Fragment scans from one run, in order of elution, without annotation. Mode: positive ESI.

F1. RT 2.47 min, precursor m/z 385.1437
strong (>30%): 180.1021 303.1707
medium (5-30%): 124.0759

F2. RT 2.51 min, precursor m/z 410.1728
strong (>30%): 313.1163 410.1694
medium (5-30%): 126.0221 149.0599 166.0479 209.0449 211.0605 227.0553 249.1493 267.1106

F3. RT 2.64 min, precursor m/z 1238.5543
strong (>30%): 335.2372 460.2520 478.2630 514.2838 531.3110
medium (5-30%): 126.0222 208.0650 317.2274 353.2484 496.2715

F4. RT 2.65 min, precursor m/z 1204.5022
strong (>30%): 335.2377 460.2522 478.2633 514.2835
medium (5-30%): 126.0222 208.0644 253.1596 317.2265 496.2735 531.3109

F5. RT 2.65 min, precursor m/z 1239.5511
strong (>30%): 335.2376 336.2413 460.2514 461.2557 478.2629 479.2660 514.2838 531.3102
medium (5-30%): 126.0222 532.3140

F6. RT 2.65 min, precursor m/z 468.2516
strong (>30%): 344.1737 468.2506
medium (5-30%): 104.1071 184.0736 285.1605 343.1660
weak (<5%): 271.1449

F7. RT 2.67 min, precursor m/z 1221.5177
strong (>30%): 335.2373 460.2535 478.2629 514.2849 531.3104
medium (5-30%): 126.0220 208.0641 317.2268 353.2477 496.2738

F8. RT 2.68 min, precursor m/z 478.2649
strong (>30%): 126.0222 208.0643 335.2376 460.2517 478.2682
medium (5-30%): 227.1434 235.1494 253.1594 317.2269 353.2490

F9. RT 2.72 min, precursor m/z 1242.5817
strong (>30%): 337.2532 462.2680
medium (5-30%): 126.0221 209.1331 227.1438 319.2427 480.2789 498.2893 516.2980 533.3258

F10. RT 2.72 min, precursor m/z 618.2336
strong (>30%): 148.0041 395.2563 484.2498 502.2603 520.2708
medium (5-30%): 359.2351 377.2456 413.2668 465.2693 538.2814

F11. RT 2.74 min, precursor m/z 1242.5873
strong (>30%): 337.2531 462.2680
medium (5-30%): 126.0221 209.1330 319.2428 480.2787 498.2887 516.2989 533.3267
weak (<5%): 227.1433

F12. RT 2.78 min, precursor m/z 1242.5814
strong (>30%): 337.2529 462.2679
medium (5-30%): 126.0220 208.0652 227.1425 319.2422 480.2787 498.2884 516.2999 533.3282

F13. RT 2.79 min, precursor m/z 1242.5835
strong (>30%): 337.2529 462.2679
medium (5-30%): 126.0222 209.1331 227.1437 319.2430 480.2778 498.2899 516.2994 533.3248

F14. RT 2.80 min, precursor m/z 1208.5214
strong (>30%): 337.2531 462.2678
medium (5-30%): 126.0222 208.0647 209.1324 227.1434 319.2422 480.2783 498.2893 516.3014

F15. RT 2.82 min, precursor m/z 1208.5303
strong (>30%): 337.2529 462.2679 480.2781
medium (5-30%): 126.0222 209.1329 227.1433 227.1789 319.2428 498.2878 516.3000

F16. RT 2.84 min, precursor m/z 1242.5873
strong (>30%): 337.2533 462.2680
medium (5-30%): 126.0226 209.1334 227.1448 319.2436 480.2776 498.2919 516.2990 533.3265

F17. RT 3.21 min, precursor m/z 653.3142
strong (>30%): 502.2994 520.3102
medium (5-30%): 97.1015 126.0223 250.1112 279.2104 377.2859 395.2938 556.3339
weak (<5%): 159.1169

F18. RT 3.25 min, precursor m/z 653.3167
strong (>30%): 502.3000 520.3098
medium (5-30%): 126.0221 250.1112 279.2112 377.2861 395.2947 538.3196 556.3298 573.3615

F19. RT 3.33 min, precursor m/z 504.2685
strong (>30%): 148.0041 307.2422 353.2482 371.2588 389.2701 407.2805 486.2655
medium (5-30%): 243.1374 335.2372 504.2723

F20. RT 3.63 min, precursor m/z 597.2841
strong (>30%): 464.2837
medium (5-30%): 126.0222 201.1641 208.0640 215.1803 339.2674 482.2931 500.2190
weak (<5%): 161.1327 175.1490

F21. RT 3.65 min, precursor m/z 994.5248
strong (>30%): 355.2639 373.2744
medium (5-30%): 408.3118
weak (<5%): 213.1636 245.1555 313.2180 319.2446 337.2528 391.2851 426.3224

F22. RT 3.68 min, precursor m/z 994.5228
strong (>30%): 355.2639 373.2745
medium (5-30%): 337.2526 408.3109
weak (<5%): 159.1169 213.1644 241.1976 319.2409 391.2847 426.3206

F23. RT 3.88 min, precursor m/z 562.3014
strong (>30%): 428.2992 429.3008 482.3486
medium (5-30%): 75.0267 319.2438 337.2530 365.2851 383.2951 411.2900 446.3092

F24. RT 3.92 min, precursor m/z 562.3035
strong (>30%): 429.3008 482.3487
medium (5-30%): 75.0266 337.2527 365.2842 383.2946 411.2899 428.2992 516.2335
weak (<5%): 243.1752

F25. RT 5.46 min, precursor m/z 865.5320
strong (>30%): 80.9482 437.2646 473.2413
weak (<5%): 415.2829

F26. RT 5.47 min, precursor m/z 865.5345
strong (>30%): 80.9482 437.2646 473.2411
weak (<5%): 415.2803

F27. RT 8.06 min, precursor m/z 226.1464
strong (>30%): 211.1233 226.1464
medium (5-30%): 114.9565 115.9640 116.9722 117.9798 143.9592 161.9698 183.0918
weak (<5%): 167.0687

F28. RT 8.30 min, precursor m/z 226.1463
strong (>30%): 211.1232 226.1463
medium (5-30%): 114.9564 115.9642 116.9722 117.9798 143.9591 161.9699 183.0922
weak (<5%): 185.0828

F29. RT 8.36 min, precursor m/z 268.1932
strong (>30%): 211.1233 268.1928
medium (5-30%): 90.9767 158.9644 183.0918 184.0979 253.1703
weak (<5%): 166.0656 167.0687 227.1045

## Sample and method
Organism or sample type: Mus musculus
Mass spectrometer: Q Exactive
Sample: material: feces
Project: IHCair BSH mouse fecal QE
Tags: mouse, fecal, hypoxia, bile salt hydrolase, bile
